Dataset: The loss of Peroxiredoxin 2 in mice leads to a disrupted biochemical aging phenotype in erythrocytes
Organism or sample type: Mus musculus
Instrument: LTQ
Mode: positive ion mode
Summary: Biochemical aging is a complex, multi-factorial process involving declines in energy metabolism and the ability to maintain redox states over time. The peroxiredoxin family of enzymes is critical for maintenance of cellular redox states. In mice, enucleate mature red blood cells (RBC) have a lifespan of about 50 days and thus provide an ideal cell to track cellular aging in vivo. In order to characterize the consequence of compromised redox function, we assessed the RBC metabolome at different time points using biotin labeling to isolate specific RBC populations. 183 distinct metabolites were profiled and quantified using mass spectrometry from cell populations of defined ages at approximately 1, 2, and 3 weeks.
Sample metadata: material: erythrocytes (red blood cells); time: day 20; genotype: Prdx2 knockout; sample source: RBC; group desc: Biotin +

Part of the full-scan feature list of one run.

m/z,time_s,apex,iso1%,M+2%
374.3,373,2.1e4,-,-
365.1,373,2.1e4,-,-
882.5,373,2.0e4,-,-
343.3,373,2.0e4,-,-
500.4,373,1.9e4,-,-
345.1,373,1.8e4,-,-
380.2,373,1.4e4,-,-
505.3,373,4.4e4,-,-
665.5,373,3.8e4,-,-
218.9,373,3.7e4,-,-
389.3,373,3.2e4,-,-
848.5,373,3.1e4,-,-
783.7,373,3.0e4,-,-
550.5,373,3.0e4,-,-
671.6,373,3.0e4,-,-
215.1,373,2.7e4,-,-
266.1,373,2.3e4,-,-
405.1,373,2.2e4,-,-
320.3,373,2.2e4,-,-
473.3,373,2.1e4,-,-
290.1,373,1.9e4,-,-
238.0,373,1.9e4,-,-
537.5,373,1.9e4,-,-
546.1,373,1.8e4,-,-
901.5,373,1.7e4,-,-
760.1,373,1.6e4,-,-
562.4,373,1.1e4,-,-
838.9,374,5.5e4,55,-
427.2,374,4.8e4,-,-
510.3,374,4.3e4,-,-
399.4,374,4.0e4,-,-
482.1,374,3.7e4,-,-
323.2,374,3.5e4,-,-
525.3,374,3.4e4,-,-
735.1,374,3.2e4,-,-
843.2,374,3.0e4,-,-
498.1,374,2.8e4,-,-
315.3,374,2.7e4,-,-
332.2,374,2.4e4,-,-
778.8,374,2.4e4,-,-
548.3,374,2.3e4,-,-
335.1,374,2.2e4,-,-
896.7,374,2.2e4,-,-
846.5,374,2.1e4,-,-
310.6,374,1.8e4,-,-
381.2,374,1.7e4,-,-
511.8,374,1.7e4,-,-
769.4,374,1.5e4,-,-
931.3,374,1.5e4,-,-
317.1,374,1.4e4,-,-
809.9,374,7.8e4,-,-
827.7,374,7.4e4,-,-
438.0,374,6.8e4,-,-
360.4,374,6.2e4,-,-
524.2,374,4.9e4,-,-
416.1,374,3.5e4,-,-
851.1,374,3.2e4,-,-
902.6,374,2.9e4,-,-
456.3,374,2.9e4,-,-
784.6,374,2.9e4,-,-
903.5,374,2.8e4,-,-
316.4,374,2.5e4,-,-
480.3,374,2.4e4,-,-
778.3,374,2.0e4,-,-
459.3,374,1.9e4,-,-
843.9,374,1.9e4,-,-
277.1,374,1.7e4,-,-
664.2,374,1.6e4,-,-
767.4,374,1.4e4,-,-
183.1,374,5.0e4,-,-
720.0,374,4.8e4,-,-
251.2,374,4.7e4,-,-
318.4,374,4.2e4,-,-
748.4,374,3.4e4,61,-
280.1,374,3.4e4,-,-
802.5,374,3.3e4,-,-
361.4,374,3.1e4,-,-
240.1,374,3.0e4,-,-
867.2,374,2.9e4,-,-
904.7,374,2.8e4,-,-
382.3,374,2.6e4,-,-
289.1,374,2.5e4,-,-
535.5,374,2.4e4,-,-
566.7,374,2.4e4,-,-
794.6,374,2.4e4,-,-
461.3,374,2.0e4,-,-
672.6,374,2.0e4,-,-
386.5,374,1.7e4,-,-
651.3,374,1.6e4,-,-
622.3,374,1.6e4,-,-
477.9,375,8.0e4,-,-
155.1,375,7.7e4,-,-
861.0,375,7.4e4,-,-
307.0,375,7.1e4,-,-
519.2,375,5.7e4,-,-
914.2,375,4.7e4,-,-
523.1,375,4.6e4,-,-
295.0,375,4.5e4,-,-
268.2,375,4.0e4,-,-
904.3,375,3.8e4,-,-
528.3,375,3.6e4,-,-
507.2,375,3.6e4,-,-
235.1,375,3.5e4,-,-
913.1,375,3.1e4,-,-
232.1,375,3.1e4,-,-
815.7,375,2.9e4,-,-
227.0,375,2.7e4,-,-
530.9,375,2.4e4,-,-
866.2,375,2.2e4,-,-
292.1,375,2.1e4,-,-
755.3,375,2.1e4,-,-
475.2,375,1.7e4,-,-
897.1,375,1.4e4,-,-
641.4,375,1.3e4,-,-
557.6,375,1.2e4,-,-
860.3,375,5.7e4,-,-
223.1,375,5.6e4,-,-
859.4,375,5.0e4,-,-
437.5,375,4.6e4,-,-
479.0,375,4.3e4,-,-
874.0,375,4.3e4,80,-
741.3,375,4.0e4,-,-
533.2,375,3.8e4,-,-
532.3,375,3.6e4,-,-
511.1,375,3.6e4,-,-
306.0,375,3.5e4,-,-
301.1,375,3.4e4,-,-
552.1,375,3.3e4,-,-
388.4,375,3.2e4,-,-
531.4,375,2.7e4,-,-
344.4,375,2.6e4,-,-
463.7,375,2.6e4,-,-
766.4,375,2.4e4,-,-
320.7,375,2.3e4,-,-
756.7,375,2.0e4,-,-
476.4,375,1.9e4,-,-
916.4,375,1.8e4,-,-
376.2,375,1.8e4,-,-
719.6,375,1.4e4,-,-
807.5,376,5.4e4,55,-
744.5,376,5.2e4,-,-
432.3,376,5.1e4,-,-
745.5,376,5.1e4,-,-
823.7,376,4.9e4,-,-
874.5,376,4.0e4,-,-
283.0,376,3.9e4,-,-
520.1,376,3.9e4,-,-
837.5,376,3.8e4,-,-
220.1,376,3.6e4,-,-
383.3,376,3.2e4,-,-
796.5,376,3.2e4,-,-
384.3,376,3.0e4,-,-
850.4,376,2.9e4,-,-
772.6,376,2.6e4,-,-
612.3,376,2.6e4,-,-
740.4,376,2.4e4,-,-
780.4,376,2.3e4,-,-
293.1,376,2.2e4,-,-
242.1,376,2.2e4,-,-
451.1,376,2.0e4,-,-
870.6,376,1.9e4,-,-
472.3,376,1.9e4,-,-
671.1,376,1.8e4,-,-
547.9,376,1.6e4,-,-
929.3,376,1.5e4,-,-
715.1,376,1.4e4,-,-
777.6,376,1.3e4,-,-
826.2,376,7.3e4,-,-
764.3,376,6.8e4,-,-
902.2,376,4.1e4,36,-
635.4,376,3.7e4,-,-
393.2,376,3.6e4,-,-
294.1,376,3.6e4,-,-
282.2,376,3.3e4,-,-
529.2,376,3.2e4,-,-
322.3,376,2.9e4,-,-
848.1,376,2.9e4,-,-
878.4,376,2.7e4,-,-
269.1,376,2.6e4,-,-
873.6,376,2.3e4,-,-
387.3,376,2.0e4,-,-
697.2,376,1.8e4,-,-
502.3,376,1.6e4,-,-
521.9,376,1.5e4,-,-
717.0,376,1.4e4,-,-
765.3,377,5.4e4,-,-
495.3,377,4.1e4,-,-
431.3,377,4.1e4,-,-
216.5,377,3.1e4,-,-
308.1,377,3.1e4,-,-
375.4,377,3.0e4,-,-
497.4,377,2.9e4,-,-
849.5,377,2.7e4,-,-
267.0,377,2.7e4,-,-
822.9,377,2.6e4,-,-
252.2,377,2.6e4,-,-
406.0,377,2.5e4,-,-
334.0,377,2.3e4,-,-
343.8,377,2.1e4,-,-
291.1,377,2.1e4,-,-
